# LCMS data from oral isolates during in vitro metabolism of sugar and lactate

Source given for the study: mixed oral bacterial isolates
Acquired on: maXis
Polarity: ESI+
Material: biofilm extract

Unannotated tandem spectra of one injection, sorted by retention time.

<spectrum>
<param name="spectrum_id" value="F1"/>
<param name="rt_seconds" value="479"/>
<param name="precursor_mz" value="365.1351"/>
<masses>95.0864 145.0197 207.1413 215.1757 223.1322 229.1536 229.9165 259.1641 284.9953 296.0568 309.2157 323.0613 323.2205 345.7384 346.0778 347.1683 349.1252 349.2480 359.2112 362.1935 363.2181 365.1343</masses>
<heights>14 14 12 15 13 13 12 11 19 13 12 13 14 14 13 12 12 11 13 12 21 100</heights>
</spectrum>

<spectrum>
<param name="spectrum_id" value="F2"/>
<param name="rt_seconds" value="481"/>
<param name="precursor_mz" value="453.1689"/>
<masses>130.0369 172.1159 191.9958 197.1285 206.9838 239.1479 274.2268 280.0249 282.0269 285.2137 290.2064 298.0361 299.0469 300.0379 308.9708 323.2223 337.0749 368.0918 387.2387 412.0056 413.2750 453.1671</masses>
<heights>9 9 10 9 9 11 10 13 16 9 10 15 10 9 12 10 11 15 9 10 10 100</heights>
</spectrum>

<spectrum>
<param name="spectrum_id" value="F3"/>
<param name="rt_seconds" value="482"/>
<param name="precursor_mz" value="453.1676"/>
<masses>121.0298 133.9075 135.9209 155.0967 167.0648 189.9798 191.9829 210.0040 246.9938 280.0300 281.0321 282.0254 298.0371 300.0355 302.0555 328.9219 341.2312 370.0302 407.1683 437.1988 437.3112 453.1646</masses>
<heights>12 12 13 16 12 15 15 16 25 20 26 28 43 55 16 12 13 13 14 12 12 100</heights>
</spectrum>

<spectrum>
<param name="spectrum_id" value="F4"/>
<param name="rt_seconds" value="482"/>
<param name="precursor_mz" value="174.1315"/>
<masses>112.9565 118.0689 119.0717 122.0215 131.0875 132.0006 132.0783 140.0776 142.9993 147.1027 150.0159 150.9681 154.0352 174.1309</masses>
<heights>8 17 11 12 8 17 10 13 11 8 7 6 8 100</heights>
</spectrum>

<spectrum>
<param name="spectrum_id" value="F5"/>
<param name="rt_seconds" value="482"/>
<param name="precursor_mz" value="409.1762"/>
<masses>110.1023 119.0826 127.0405 169.9687 171.9674 186.1398 197.0950 204.0850 212.0143 213.0200 214.0145 222.0134 236.0538 238.0499 254.0639 256.0605 257.0629 264.0634 296.0636 347.9909 391.0768 409.1750</masses>
<heights>7 15 7 22 18 7 9 8 57 9 26 14 24 10 39 18 8 13 7 8 8 100</heights>
</spectrum>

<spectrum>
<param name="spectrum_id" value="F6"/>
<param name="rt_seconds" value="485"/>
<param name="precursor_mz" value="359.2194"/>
<masses>96.0905 147.9585 188.0754 199.9608 211.1101 252.9796 257.0667 260.9518 270.0443 281.0080 290.0980 320.0815 332.0987 336.6944 338.0806 342.0884 345.1060 346.0705 355.0780 357.1172 357.2038 359.2189</masses>
<heights>5 6 5 4 5 6 5 7 5 6 4 6 5 7 5 5 5 6 6 5 9 100</heights>
</spectrum>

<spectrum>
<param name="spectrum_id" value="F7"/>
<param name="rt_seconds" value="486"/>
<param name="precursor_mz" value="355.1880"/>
<masses>113.9422 121.0693 154.0155 188.0017 196.9889 197.1817 204.9816 221.8766 252.0593 263.9794 269.0151 278.9400 282.0989 297.1450 298.1528 310.0633 310.0930 314.1700 327.1738 338.0843 349.1849 355.1860</masses>
<heights>13 12 14 15 17 13 14 14 17 14 13 11 13 11 12 13 10 15 12 13 13 100</heights>
</spectrum>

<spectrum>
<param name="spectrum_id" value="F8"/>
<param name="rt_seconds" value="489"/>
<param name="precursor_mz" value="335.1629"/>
<masses>107.0478 109.1023 139.1112 151.0977 159.0827 171.1144 182.0597 196.1712 212.9387 243.1688 246.0698 258.2870 281.1881 287.1699 288.1555 299.1915 306.1612 317.2074 321.1148 333.1996 333.2313 335.1595</masses>
<heights>10 8 9 8 9 8 9 9 9 9 10 10 9 9 9 10 10 11 9 17 10 100</heights>
</spectrum>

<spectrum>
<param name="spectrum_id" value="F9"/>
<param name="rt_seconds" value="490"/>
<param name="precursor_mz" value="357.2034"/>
<masses>111.0839 135.0013 150.1232 157.9026 163.0760 185.0716 197.9733 199.8567 214.9560 266.2158 276.8995 292.0911 308.0794 310.0983 314.1302 323.1615 325.0856 339.1792 346.0679 348.1294 355.1848 357.2024</masses>
<heights>8 11 9 7 10 7 10 10 13 9 8 8 9 9 7 9 7 7 17 7 21 100</heights>
</spectrum>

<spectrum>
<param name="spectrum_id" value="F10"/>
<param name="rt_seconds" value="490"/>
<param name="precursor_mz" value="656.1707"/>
<masses>335.1591 555.1647 557.1628 558.1678 559.1752 614.1802 615.1862 616.1766 616.5401 617.1779 618.1810 634.1668 638.1447 656.1682</masses>
<heights>4 4 32 15 3 10 4 100 3 51 8 2 2 3</heights>
</spectrum>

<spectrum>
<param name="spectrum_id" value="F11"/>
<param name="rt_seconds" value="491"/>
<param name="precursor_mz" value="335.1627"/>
<masses>119.0836 135.1147 147.1124 155.0918 157.1009 159.1186 183.1155 193.0839 195.0801 198.1189 215.1399 215.1786 221.9329 229.0423 258.2775 266.2022 267.1187 299.1935 311.9445 317.3173 333.2022 335.1622</masses>
<heights>27 11 11 15 13 13 12 14 13 11 13 12 12 11 12 14 13 13 13 11 17 100</heights>
</spectrum>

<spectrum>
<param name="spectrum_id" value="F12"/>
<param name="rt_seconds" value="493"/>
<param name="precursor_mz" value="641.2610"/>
<masses>139.1441 182.0438 224.0757 249.0791 264.0893 279.1063 295.1159 309.1221 310.8839 323.1061 325.9582 342.2142 367.0541 377.1736 401.1431 458.1721 483.2172 581.2490 582.2323 638.7869 639.3403 641.2515</masses>
<heights>27 100 28 36 39 32 27 68 33 31 34 30 33 31 29 30 33 49 38 31 30 89</heights>
</spectrum>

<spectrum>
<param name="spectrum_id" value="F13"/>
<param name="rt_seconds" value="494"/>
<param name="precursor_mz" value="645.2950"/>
<masses>161.9926 261.1028 308.1283 319.1313 343.1282 348.1112 390.0521 390.4489 392.0453 393.2983 407.1602 448.0093 462.2011 494.2212 504.2253 515.5995 540.1892 560.9454 581.2360 613.2581 614.2714 615.2625</masses>
<heights>34 30 29 27 34 38 30 31 47 27 30 29 100 70 29 31 32 28 49 29 37 29</heights>
</spectrum>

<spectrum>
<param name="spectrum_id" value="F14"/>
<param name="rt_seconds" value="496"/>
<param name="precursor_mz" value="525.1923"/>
<masses>139.1363 140.1423 141.1513 172.1201 173.1200 195.1134 210.0848 249.1104 267.1381 274.0885 275.0938 276.0867 277.9801 313.0808 316.9770 327.2313 334.0417 361.1451 411.0770 436.2214 445.2922 511.4008</masses>
<heights>47 26 12 17 16 12 12 10 11 100 27 20 10 14 12 10 10 11 11 13 16 12</heights>
</spectrum>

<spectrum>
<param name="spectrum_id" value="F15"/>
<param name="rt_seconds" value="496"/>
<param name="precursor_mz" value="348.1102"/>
<masses>116.0551 151.0415 172.1125 177.0993 178.9874 211.0957 211.8684 218.9279 227.1427 229.0875 233.1504 237.0506 287.1666 305.1835 307.1497 307.2522 309.1808 313.9478 336.7207 346.1782 346.2362 348.1079</masses>
<heights>14 13 20 15 16 12 14 12 10 15 10 10 12 25 11 14 10 11 15 13 12 100</heights>
</spectrum>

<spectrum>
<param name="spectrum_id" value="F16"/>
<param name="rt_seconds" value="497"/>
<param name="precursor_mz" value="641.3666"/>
<masses>182.0383 249.0665 263.0877 275.1835 285.1365 309.2228 323.2081 329.2433 341.2092 382.9819 388.0453 391.9646 441.1277 465.3477 481.8925 529.2459 544.1516 580.7734 593.9552 622.0178 638.6721 641.3676</masses>
<heights>32 29 33 29 37 39 32 30 58 31 49 29 37 32 30 32 31 31 30 33 31 100</heights>
</spectrum>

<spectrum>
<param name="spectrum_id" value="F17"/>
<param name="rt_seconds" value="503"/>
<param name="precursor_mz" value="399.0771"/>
<masses>149.0591 150.0634 160.9892 174.0613 178.9993 197.0104 215.0289 260.0170 289.0480 319.2736 329.1818 331.9427 338.1097 348.9765 353.9349 357.9810 360.6875 368.9857 369.1540 377.9933 397.2858 399.0724</masses>
<heights>35 16 41 12 41 19 9 8 11 10 8 9 8 8 9 9 8 8 10 11 10 100</heights>
</spectrum>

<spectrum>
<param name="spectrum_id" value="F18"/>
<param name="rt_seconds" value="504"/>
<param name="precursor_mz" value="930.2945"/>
<masses>307.0322 337.1025 374.9889 434.0750 441.8634 541.3738 549.1205 557.1631 558.1715 598.8295 602.7515 603.5482 612.1643 614.1735 614.2508 615.1844 616.1764 617.1791 618.1847 632.8498 634.1828 674.9054</masses>
<heights>5 8 5 6 5 6 5 5 12 5 5 5 5 12 5 6 100 59 14 5 6 5</heights>
</spectrum>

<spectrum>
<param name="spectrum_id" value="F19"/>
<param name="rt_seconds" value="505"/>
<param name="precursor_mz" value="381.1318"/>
<masses>54.0250 149.0569 186.9470 203.1392 226.0550 228.0312 251.1215 261.0866 294.1455 321.1074 331.2235 335.2029 342.2162 345.2425 346.0713 352.0950 360.1395 363.2583 373.9567 376.0648 379.1944 381.1310</masses>
<heights>6 14 8 6 6 6 9 8 6 6 8 7 6 7 8 8 6 6 6 7 6 100</heights>
</spectrum>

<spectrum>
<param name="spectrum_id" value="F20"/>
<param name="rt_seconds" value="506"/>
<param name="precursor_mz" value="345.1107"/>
<masses>116.0532 139.9998 140.0163 141.0071 168.0023 172.9927 175.0499 193.9697 223.1083 259.9110 281.0945 285.1440 286.1487 302.1626 303.1632 303.3711 305.0512 309.2086 343.1306 343.1785 343.2227 345.1105</masses>
<heights>23 13 18 11 13 13 15 17 13 14 14 18 11 12 12 12 12 11 13 14 37 100</heights>
</spectrum>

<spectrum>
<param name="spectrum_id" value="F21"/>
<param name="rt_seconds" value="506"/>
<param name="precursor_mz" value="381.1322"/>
<masses>97.9901 110.0668 169.0978 188.9661 213.9387 285.1161 288.1655 296.1936 299.1982 309.1421 331.2105 332.0114 333.0239 341.2072 342.0206 342.2190 350.2192 361.2584 366.2916 368.0534 369.0162 381.1292</masses>
<heights>7 7 7 8 8 8 7 8 10 7 8 7 11 8 7 8 9 8 7 9 7 100</heights>
</spectrum>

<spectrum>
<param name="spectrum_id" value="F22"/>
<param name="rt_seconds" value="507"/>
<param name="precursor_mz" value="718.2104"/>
<masses>184.0826 337.0982 338.1067 367.3703 463.1779 528.1335 539.1811 559.1366 574.1509 603.1705 618.1561 630.1141 631.1667 632.1675 633.1741 644.0060 658.1838 659.1850 660.1926 674.1932 676.1860 718.2011</masses>
<heights>14 17 12 12 11 13 11 12 25 12 16 12 31 33 36 18 100 33 25 15 12 55</heights>
</spectrum>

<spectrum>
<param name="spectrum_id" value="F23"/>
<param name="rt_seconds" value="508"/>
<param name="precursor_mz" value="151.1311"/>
<masses>107.0740 120.0817 134.0957 135.1036 136.1052 151.1306</masses>
<heights>4 13 28 100 14 19</heights>
</spectrum>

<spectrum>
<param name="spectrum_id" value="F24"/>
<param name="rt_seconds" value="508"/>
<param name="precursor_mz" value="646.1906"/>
<masses>249.1010 329.2216 337.1055 343.0607 373.1030 417.1932 434.2059 506.1953 520.2263 521.2126 522.2205 551.1821 565.2335 572.1664 581.2354 582.2401 603.1655 613.2589 614.2560 644.0098 644.1144 646.1893</masses>
<heights>6 6 10 6 7 7 9 7 6 16 10 9 9 12 30 10 6 15 10 100 7 21</heights>
</spectrum>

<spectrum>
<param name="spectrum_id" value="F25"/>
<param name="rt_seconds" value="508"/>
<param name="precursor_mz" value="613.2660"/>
<masses>326.9505 337.1093 364.2568 372.0543 387.3602 436.9409 497.1617 498.1465 499.1080 501.8952 521.9592 529.1588 543.1483 554.1456 554.2299 555.1650 556.1857 557.1624 558.1690 570.2030 582.2346 601.1386</masses>
<heights>4 6 3 4 4 3 4 6 3 3 3 3 5 3 4 13 6 100 30 3 5 4</heights>
</spectrum>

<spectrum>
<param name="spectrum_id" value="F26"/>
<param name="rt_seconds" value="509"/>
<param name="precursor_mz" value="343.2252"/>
<masses>121.1043 134.9412 137.1348 138.1271 156.1345 199.0276 265.1382 267.1057 277.1414 280.2612 284.2869 294.9518 301.1742 305.1070 308.0795 317.1684 322.1071 326.3026 327.3115 341.2058 341.2680 343.2250</masses>
<heights>9 8 12 12 11 9 12 11 11 13 11 9 12 9 11 9 13 35 10 23 10 100</heights>
</spectrum>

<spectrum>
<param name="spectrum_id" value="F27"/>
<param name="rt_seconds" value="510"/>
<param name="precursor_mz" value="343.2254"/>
<masses>140.9150 145.1037 148.0093 156.1121 163.0708 182.9523 207.1242 217.1529 218.9220 235.1942 294.9552 299.2053 302.2008 305.1104 322.9290 325.1071 325.2148 326.3056 328.1320 341.2024 341.2406 343.2240</masses>
<heights>5 5 6 4 4 5 5 4 4 4 4 4 4 5 4 4 4 5 4 12 7 100</heights>
</spectrum>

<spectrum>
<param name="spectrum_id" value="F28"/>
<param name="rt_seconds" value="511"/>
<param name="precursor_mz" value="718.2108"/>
<masses>155.0967 174.9552 401.2267 522.1184 585.1749 599.1720 602.2926 602.6297 617.1563 618.1766 630.6091 631.1603 632.1736 633.1702 643.9949 658.1850 659.1863 660.1823 674.1793 675.1788 716.1897 718.2120</masses>
<heights>9 9 9 9 9 13 9 9 12 10 12 21 38 19 13 100 45 13 12 11 10 51</heights>
</spectrum>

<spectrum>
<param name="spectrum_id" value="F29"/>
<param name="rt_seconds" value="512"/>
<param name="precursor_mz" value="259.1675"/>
<masses>131.0054 131.0806 133.1026 174.9841 180.0139 181.1612 193.0783 199.9439 200.9272 205.1582 206.0514 218.1129 220.9880 221.1508 235.1179 240.2325 244.9783 245.1122 247.9997 252.1161 257.2549 259.1662</masses>
<heights>13 12 12 10 12 14 11 11 12 10 11 11 15 12 12 12 11 14 10 11 16 100</heights>
</spectrum>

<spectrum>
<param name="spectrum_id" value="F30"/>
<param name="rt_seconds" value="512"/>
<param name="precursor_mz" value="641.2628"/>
<masses>247.1229 255.2033 271.1081 277.0916 293.0169 297.0825 337.0999 432.1970 448.2256 450.2030 453.9982 476.1790 477.1790 478.1756 494.1869 504.2297 525.1286 536.2094 581.2359 594.2102 609.2258 641.2612</masses>
<heights>16 17 24 22 18 24 23 31 28 26 17 100 36 23 48 17 17 20 45 32 19 71</heights>
</spectrum>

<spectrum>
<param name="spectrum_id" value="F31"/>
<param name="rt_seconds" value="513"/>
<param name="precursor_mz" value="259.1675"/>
<masses>123.0812 133.9880 135.1169 144.0005 144.1008 145.1012 149.1299 151.9968 172.1157 178.8754 203.1409 211.1534 212.2015 213.9911 220.0600 223.0489 234.0296 235.9761 243.0880 257.1112 257.2548 259.1648</masses>
<heights>7 9 7 9 10 10 10 9 6 9 7 7 7 12 10 12 7 10 7 11 9 100</heights>
</spectrum>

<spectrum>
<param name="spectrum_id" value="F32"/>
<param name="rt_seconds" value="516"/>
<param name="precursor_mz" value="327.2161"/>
<masses>154.0797 173.0938 187.1349 219.0750 238.1425 247.9965 256.0083 261.0867 261.9320 268.0692 277.0949 282.2837 285.2785 288.9465 299.0055 305.1104 313.0913 324.2751 324.8666 325.2220 325.2738 327.2114</masses>
<heights>8 8 8 8 8 9 8 8 9 8 9 9 9 7 8 9 8 8 8 8 8 100</heights>
</spectrum>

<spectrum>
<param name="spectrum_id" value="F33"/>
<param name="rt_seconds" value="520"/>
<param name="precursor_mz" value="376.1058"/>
<masses>116.0539 149.0157 171.0107 172.1143 174.1270 202.9521 211.1679 228.0827 229.0874 265.0085 316.2191 328.9472 329.0230 333.1584 337.1078 337.1760 338.1866 352.8201 360.3324 374.1186 374.3121 376.1022</masses>
<heights>21 7 13 11 7 7 9 31 6 6 7 6 6 6 6 11 7 7 8 7 7 100</heights>
</spectrum>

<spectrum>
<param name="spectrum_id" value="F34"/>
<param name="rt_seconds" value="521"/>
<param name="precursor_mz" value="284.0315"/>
<masses>105.0434 124.0227 151.1417 157.1008 161.0138 162.0787 166.9799 171.1278 174.1375 187.1431 197.1089 209.1339 219.9892 224.0396 226.0282 239.0464 243.1718 253.1315 257.0199 268.1743 282.2788 284.0288</masses>
<heights>9 27 9 9 9 8 10 10 8 8 10 10 9 35 8 9 10 9 27 8 8 100</heights>
</spectrum>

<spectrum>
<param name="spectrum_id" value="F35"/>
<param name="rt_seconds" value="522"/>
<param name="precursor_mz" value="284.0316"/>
<masses>124.0209 125.0207 134.9735 143.0825 155.0843 162.9463 165.9758 183.1192 203.0201 208.1163 217.1117 224.0411 225.1702 227.0556 241.1123 244.9159 249.1292 256.1388 257.0194 262.1715 282.1838 284.0293</masses>
<heights>11 7 8 6 8 8 6 6 6 6 6 19 7 7 7 6 7 6 16 7 7 100</heights>
</spectrum>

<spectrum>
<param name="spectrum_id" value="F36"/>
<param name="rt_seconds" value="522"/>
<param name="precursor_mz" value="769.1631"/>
<masses>116.0528 117.0563 172.1146 268.0270 286.0348 343.2302 360.0490 370.0282 416.0433 417.0478 418.0380 419.0424 420.0420 458.2101 506.3008 617.1923 664.8253 682.8755 713.4682 717.4661 730.2309 769.1605</masses>
<heights>8 9 85 11 20 9 8 8 100 18 47 9 7 8 7 8 9 7 7 7 8 20</heights>
</spectrum>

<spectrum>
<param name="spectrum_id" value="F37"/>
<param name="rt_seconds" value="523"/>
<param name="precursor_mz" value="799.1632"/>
<masses>177.0061 325.2254 499.8951 518.1403 555.9833 559.1438 565.1433 573.1622 574.1643 576.1471 590.1550 591.1724 592.1802 593.1693 617.1636 618.1606 619.1596 620.1709 632.1572 633.1772 797.1438 799.1574</masses>
<heights>9 9 12 19 10 14 10 9 13 12 20 12 21 12 9 16 25 17 14 29 20 100</heights>
</spectrum>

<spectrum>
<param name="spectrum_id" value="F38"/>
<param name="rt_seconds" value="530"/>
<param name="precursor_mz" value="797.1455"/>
<masses>518.1309 531.1382 558.1395 571.1420 573.1499 589.1600 591.1648 592.1670 602.1474 603.1546 616.1541 617.1444 618.1476 619.1526 620.1494 621.1470 630.1586 632.1715 633.1716 782.1636 795.5348 797.1392</masses>
<heights>11 11 18 13 14 14 28 14 11 12 11 100 40 25 11 10 17 13 10 11 24 90</heights>
</spectrum>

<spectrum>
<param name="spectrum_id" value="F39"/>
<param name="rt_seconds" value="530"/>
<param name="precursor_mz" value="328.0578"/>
<masses>124.0258 130.9964 156.0698 160.0241 167.9147 226.0372 239.9519 251.0649 252.2773 257.0165 263.1393 266.0755 267.2666 273.7261 284.0269 285.0204 285.2701 286.0176 286.2961 288.2873 326.2185 328.0565</masses>
<heights>15 11 18 14 13 13 11 14 14 12 12 15 13 16 47 12 16 15 13 13 13 100</heights>
</spectrum>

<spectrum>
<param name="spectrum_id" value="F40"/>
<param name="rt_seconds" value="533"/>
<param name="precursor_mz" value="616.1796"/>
<masses>166.9850 299.2018 302.1800 318.9536 329.1566 330.8747 343.2198 346.0715 351.1287 413.2143 427.9807 492.2093 497.1509 498.1508 555.1743 556.1614 557.1626 557.2654 558.1664 559.0521 614.1814 616.1748</masses>
<heights>5 5 5 5 5 5 5 7 5 5 6 6 5 7 7 5 52 5 23 5 5 100</heights>
</spectrum>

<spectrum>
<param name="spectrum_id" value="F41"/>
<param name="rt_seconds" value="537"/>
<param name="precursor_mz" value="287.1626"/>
<masses>97.9902 128.0654 131.0556 143.0850 151.0757 155.0844 161.1323 164.9544 171.0792 185.0954 197.0307 198.0573 220.9289 230.9377 253.0555 262.9262 269.1936 271.2091 273.1667 276.1781 285.2180 287.1626</masses>
<heights>6 6 6 10 7 6 6 7 13 18 7 7 7 6 7 7 14 9 6 7 17 100</heights>
</spectrum>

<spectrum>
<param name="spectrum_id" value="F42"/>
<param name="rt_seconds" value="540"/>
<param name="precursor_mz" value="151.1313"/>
<masses>106.0720 107.9785 120.0814 134.0954 134.1292 135.1041 136.1071 151.1305</masses>
<heights>2 2 8 34 2 100 17 30</heights>
</spectrum>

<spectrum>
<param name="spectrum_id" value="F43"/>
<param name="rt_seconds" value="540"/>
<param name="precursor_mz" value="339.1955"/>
<masses>109.1044 125.0586 135.0013 147.1124 149.1324 156.1444 157.0984 200.9668 204.0822 210.1483 221.2278 248.9440 253.1189 257.1464 271.1082 275.2297 289.1183 300.1182 303.2396 337.1096 337.2702 339.1920</masses>
<heights>12 11 12 20 20 15 11 11 12 11 12 11 12 12 13 11 10 13 10 25 17 100</heights>
</spectrum>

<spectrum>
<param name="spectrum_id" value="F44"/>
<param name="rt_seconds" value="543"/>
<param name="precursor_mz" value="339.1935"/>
<masses>101.9458 123.1188 129.1126 164.1095 186.9172 211.1130 237.0750 237.1670 243.2122 277.1745 277.2177 286.0681 291.2258 294.2344 298.9953 299.1605 301.2018 321.1790 331.2252 337.0982 337.2719 339.1893</masses>
<heights>9 9 9 9 9 8 9 9 10 9 8 7 8 10 8 8 7 9 12 15 33 100</heights>
</spectrum>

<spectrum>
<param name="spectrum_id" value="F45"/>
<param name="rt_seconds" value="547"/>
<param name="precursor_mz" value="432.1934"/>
<masses>146.0570 197.1090 216.0956 222.0990 235.0921 265.1253 267.1740 292.1151 326.1631 328.1501 329.1134 337.9746 343.1415 344.1772 372.1646 374.1534 386.1807 390.1710 404.1929 405.1918 414.1828 432.1896</masses>
<heights>11 10 10 12 10 20 10 10 12 17 10 12 15 14 12 10 12 18 15 12 13 100</heights>
</spectrum>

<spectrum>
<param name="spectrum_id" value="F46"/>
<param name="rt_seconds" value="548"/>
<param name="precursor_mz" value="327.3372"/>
<masses>100.9876 183.0170 185.0987 201.9329 231.9641 236.0895 266.1893 268.2943 282.2785 283.2791 283.9515 284.2930 285.2711 286.0581 290.9529 308.2228 312.3301 325.1252 325.1802 325.2135 325.3213 327.3350</masses>
<heights>9 9 10 8 12 11 9 8 100 9 11 10 9 10 8 10 15 8 8 20 9 64</heights>
</spectrum>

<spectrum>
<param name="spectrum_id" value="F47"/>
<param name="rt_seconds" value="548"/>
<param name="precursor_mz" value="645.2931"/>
<masses>147.0810 179.0886 206.1059 249.1169 302.8794 329.2037 330.2047 343.2231 344.2327 370.1509 381.0953 412.1614 414.1902 430.2145 446.2017 521.5640 543.1957 595.2552 603.1772 613.2507 614.2538 622.0278</masses>
<heights>39 36 48 35 36 35 34 70 44 35 40 58 38 54 48 35 36 100 43 82 60 59</heights>
</spectrum>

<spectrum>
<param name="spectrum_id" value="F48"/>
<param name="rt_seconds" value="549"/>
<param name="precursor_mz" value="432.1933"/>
<masses>117.0541 184.1009 227.2056 251.1091 252.1035 278.1362 286.9642 298.9677 301.1258 314.1411 327.1504 329.1535 330.1600 344.1747 345.1900 357.1435 372.1565 374.1417 386.1850 389.1644 414.1794 432.1916</masses>
<heights>16 26 17 18 22 17 18 19 18 16 16 34 26 34 16 26 25 17 22 32 33 100</heights>
</spectrum>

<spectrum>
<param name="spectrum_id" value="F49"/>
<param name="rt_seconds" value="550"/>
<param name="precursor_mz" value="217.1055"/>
<masses>102.9409 123.0305 123.0459 128.9883 148.0408 149.0061 158.9949 159.1932 164.9851 179.0886 183.0897 188.1245 194.0974 196.0960 197.0866 197.1090 206.1087 217.1043</masses>
<heights>11 14 5 13 15 14 15 9 8 16 11 10 11 9 11 12 10 100</heights>
</spectrum>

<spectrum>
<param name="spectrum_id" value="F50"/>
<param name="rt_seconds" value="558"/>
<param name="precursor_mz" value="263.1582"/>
<masses>108.1461 110.0147 124.0227 149.0328 150.0257 151.0313 152.0347 153.0292 163.0318 176.0580 179.0833 180.0807 203.1479 204.1476 205.0785 207.0948 208.0960 209.0914 222.1824 227.1476 261.1298 263.1566</masses>
<heights>4 3 6 3 9 51 4 8 6 3 3 4 4 3 4 27 6 3 3 3 18 100</heights>
</spectrum>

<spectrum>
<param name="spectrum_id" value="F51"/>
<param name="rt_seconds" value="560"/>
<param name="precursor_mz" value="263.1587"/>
<masses>118.9242 124.0237 138.0149 150.0221 151.0326 151.1125 152.0326 153.0253 163.0322 164.0365 169.1317 172.9474 180.0915 204.0596 207.0941 208.0914 222.1881 238.0476 251.1408 255.0160 261.1324 263.1583</masses>
<heights>3 5 2 5 33 2 3 5 8 4 3 2 2 3 20 4 3 3 3 2 8 100</heights>
</spectrum>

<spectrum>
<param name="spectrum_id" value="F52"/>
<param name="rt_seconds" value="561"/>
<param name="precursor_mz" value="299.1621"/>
<masses>165.9734 185.1231 185.9147 191.1833 195.1414 197.1342 210.9531 217.1002 219.0370 245.2153 247.2414 253.1507 256.2315 258.2488 258.2794 261.1240 265.1967 267.1611 271.1674 281.1983 283.2109 299.1617</masses>
<heights>5 5 6 6 5 6 6 6 6 5 11 5 5 5 14 5 5 5 7 5 5 100</heights>
</spectrum>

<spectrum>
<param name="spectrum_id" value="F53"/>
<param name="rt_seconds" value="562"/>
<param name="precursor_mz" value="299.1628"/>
<masses>109.1044 127.8854 169.0980 185.1393 203.1167 211.1160 225.1268 236.1261 242.1520 242.2356 245.1435 257.2518 258.2761 259.1931 261.1190 265.2549 276.1649 277.0818 280.2612 286.1426 297.2219 299.1618</masses>
<heights>10 9 9 8 9 8 9 10 8 10 10 20 17 9 12 9 9 10 8 8 10 100</heights>
</spectrum>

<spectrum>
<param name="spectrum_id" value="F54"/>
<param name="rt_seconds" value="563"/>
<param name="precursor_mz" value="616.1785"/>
<masses>262.9489 291.1871 294.2585 299.1555 307.1581 337.1108 341.1357 341.2130 343.2157 344.2147 350.1115 370.0074 385.1661 451.9779 555.1740 557.1620 558.1678 559.1703 570.9496 594.7753 614.6688 616.1761</masses>
<heights>10 9 11 9 11 10 9 10 9 10 10 10 11 12 16 60 33 17 9 12 9 100</heights>
</spectrum>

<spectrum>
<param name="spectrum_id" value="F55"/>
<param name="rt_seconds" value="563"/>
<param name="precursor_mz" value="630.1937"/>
<masses>159.1078 189.0292 293.9274 325.2040 340.9557 341.1964 363.2601 365.2148 386.2801 426.3110 486.1353 522.4962 557.1626 558.1607 559.1633 561.9265 571.1765 572.1900 592.1717 610.3197 628.1961 630.1918</masses>
<heights>11 11 11 21 11 11 11 11 13 13 11 14 41 36 11 12 16 20 11 15 14 100</heights>
</spectrum>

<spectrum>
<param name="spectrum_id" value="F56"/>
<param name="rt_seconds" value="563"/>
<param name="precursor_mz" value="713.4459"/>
<masses>150.0526 202.1648 232.1036 290.1930 304.1900 350.9462 355.1305 418.0265 432.9441 441.2992 444.2431 445.1161 525.3159 534.2897 594.9354 599.6436 622.0228 630.0048 674.7405 682.3976 690.2234 713.4410</masses>
<heights>11 12 14 12 11 10 11 10 13 11 11 10 10 10 12 11 10 12 12 12 10 100</heights>
</spectrum>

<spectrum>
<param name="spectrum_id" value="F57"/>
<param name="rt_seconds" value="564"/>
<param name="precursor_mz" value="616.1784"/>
<masses>174.0850 289.1809 309.1984 325.2077 337.0276 341.2114 342.2062 343.2178 346.2494 347.2243 351.2631 353.1755 393.9885 399.2798 464.8760 499.1477 557.1645 558.1581 559.1596 559.3065 614.1786 616.1757</masses>
<heights>8 16 10 12 9 10 16 10 10 9 8 9 11 8 8 10 70 17 8 10 11 100</heights>
</spectrum>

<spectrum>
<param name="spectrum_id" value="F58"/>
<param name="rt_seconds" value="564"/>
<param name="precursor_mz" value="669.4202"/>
<masses>168.1031 221.1331 246.9948 336.2535 344.2119 348.7239 357.1737 359.6982 367.3401 405.2191 465.2967 480.2140 520.1105 552.1846 557.1530 571.1781 573.2393 619.0729 630.1945 631.1965 653.2604 669.4182</masses>
<heights>9 11 11 8 9 9 8 15 8 11 9 9 9 8 8 10 9 9 15 13 9 100</heights>
</spectrum>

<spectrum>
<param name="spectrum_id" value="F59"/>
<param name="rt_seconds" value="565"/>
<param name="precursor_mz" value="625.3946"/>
<masses>167.9354 228.9700 270.9805 290.9272 329.9588 331.0080 373.9625 393.9684 395.9667 413.9776 414.9609 415.9708 456.0026 458.9776 475.9890 477.9896 540.0073 558.0193 559.0096 622.0294 623.0302 625.3918</masses>
<heights>4 3 4 3 3 4 4 6 6 6 3 6 3 3 3 6 12 8 7 100 57 41</heights>
</spectrum>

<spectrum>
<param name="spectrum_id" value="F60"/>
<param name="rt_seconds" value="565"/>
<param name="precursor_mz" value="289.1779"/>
<masses>95.0904 100.9896 133.1004 145.0629 147.1172 149.9697 156.0936 157.0995 162.9286 171.0732 179.0832 185.0932 186.9472 198.9827 203.1706 204.8990 230.1279 231.2136 241.1218 252.1225 287.3171 289.1768</masses>
<heights>11 11 10 14 13 17 14 21 18 12 14 20 14 11 11 12 12 11 17 16 13 100</heights>
</spectrum>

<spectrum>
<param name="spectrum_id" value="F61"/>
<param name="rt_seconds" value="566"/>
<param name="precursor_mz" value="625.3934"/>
<masses>248.9836 269.9326 270.9819 291.9364 332.9430 349.9615 351.9594 353.9554 393.9705 395.9697 413.9785 415.9711 455.9871 456.9916 475.9951 477.9873 540.0018 541.0043 558.0170 622.0291 623.0316 625.3934</masses>
<heights>3 4 3 3 3 4 3 3 10 3 6 4 3 4 3 7 12 6 6 100 37 13</heights>
</spectrum>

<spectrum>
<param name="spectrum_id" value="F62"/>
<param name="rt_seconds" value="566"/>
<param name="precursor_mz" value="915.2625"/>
<masses>290.2166 294.2398 295.2382 295.8857 296.0109 315.0101 372.9955 408.9293 445.2504 475.9128 538.1561 540.9992 628.7116 644.0050 645.2061 646.0152 646.9412 728.6779 760.6421 797.1423 846.8812 876.1812</masses>
<heights>3 100 22 3 4 4 5 3 3 4 3 3 4 27 3 3 4 3 4 3 4 4</heights>
</spectrum>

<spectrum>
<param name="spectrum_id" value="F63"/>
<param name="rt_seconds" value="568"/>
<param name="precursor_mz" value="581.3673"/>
<masses>97.0665 189.1003 200.0509 261.1190 262.1523 279.2060 286.3038 294.2405 294.9416 295.2356 310.1878 311.1878 312.3336 313.1795 313.2095 317.8493 322.2821 408.0645 416.3029 541.2538 543.2698 581.3630</masses>
<heights>13 13 12 12 13 15 13 20 12 12 27 21 14 14 13 14 13 13 12 13 13 100</heights>
</spectrum>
